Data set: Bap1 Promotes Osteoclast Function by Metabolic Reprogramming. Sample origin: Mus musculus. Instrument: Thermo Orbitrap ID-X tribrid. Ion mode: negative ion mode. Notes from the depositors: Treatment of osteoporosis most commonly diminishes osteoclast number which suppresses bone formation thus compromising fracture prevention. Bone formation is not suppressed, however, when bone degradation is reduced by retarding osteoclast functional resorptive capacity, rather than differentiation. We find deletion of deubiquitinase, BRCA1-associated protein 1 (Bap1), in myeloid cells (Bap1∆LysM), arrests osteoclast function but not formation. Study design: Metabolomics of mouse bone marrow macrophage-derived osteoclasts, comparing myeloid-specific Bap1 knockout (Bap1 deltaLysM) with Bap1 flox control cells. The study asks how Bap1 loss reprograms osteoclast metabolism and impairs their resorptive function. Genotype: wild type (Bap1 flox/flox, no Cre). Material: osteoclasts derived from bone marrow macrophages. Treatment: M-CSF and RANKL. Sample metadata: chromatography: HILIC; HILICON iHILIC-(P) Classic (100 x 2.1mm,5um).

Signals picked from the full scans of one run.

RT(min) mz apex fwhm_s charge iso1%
9.83 356.907 1.9e3 98 - -
9.86 336.845 2.7e3 21 - -
9.86 327.342 2.1e3 12 - -
9.89 570.850 3.2e3 29 - -
9.89 122.036 1.9e3 33 - -
9.89 230.914 1.6e3 81 - -
9.92 130.087 2.4e4 23 - -
9.92 74.025 2.3e4 11 - -
9.92 88.041 2.0e4 19 - -
9.92 99.020 1.9e4 10 - -
9.92 116.072 1.2e4 11 - -
9.92 126.905 9.6e3 35 - -
9.92 252.934 7.1e3 88 - -
9.92 102.020 6.6e3 38 - -
9.92 327.839 6.2e3 46 2 24
9.92 78.959 6.1e3 23 - -
9.92 548.868 6.0e3 33 - -
9.92 416.866 3.1e3 61 - -
9.92 214.833 2.2e3 138 - -
9.92 136.051 2.1e3 109 - -
9.96 87.009 1.4e4 13 - -
9.96 394.872 2.2e3 81 - -
9.96 165.067 1.9e3 75 - -
9.99 159.066 2.9e3 106 - -
9.99 141.030 2.0e3 182 - -
9.99 120.045 1.9e3 29 - -
9.99 159.114 1.6e3 11 - -
9.99 186.114 1.6e3 40 - -
10.02 121.041 1.7e4 40 - -
10.02 143.071 3.0e3 190 - -
10.02 256.906 2.5e3 65 - -
10.02 133.052 1.8e3 15 - -
10.05 128.035 3.2e4 63 - -
10.05 130.087 2.7e4 33 - -
10.05 101.024 1.4e4 11 - -
10.05 80.965 8.3e3 11 - -
10.05 548.869 5.7e3 8 - -
10.05 138.020 1.6e3 59 - -
10.08 96.960 1.5e4 8 - -
10.08 82.041 9.5e3 23 - -
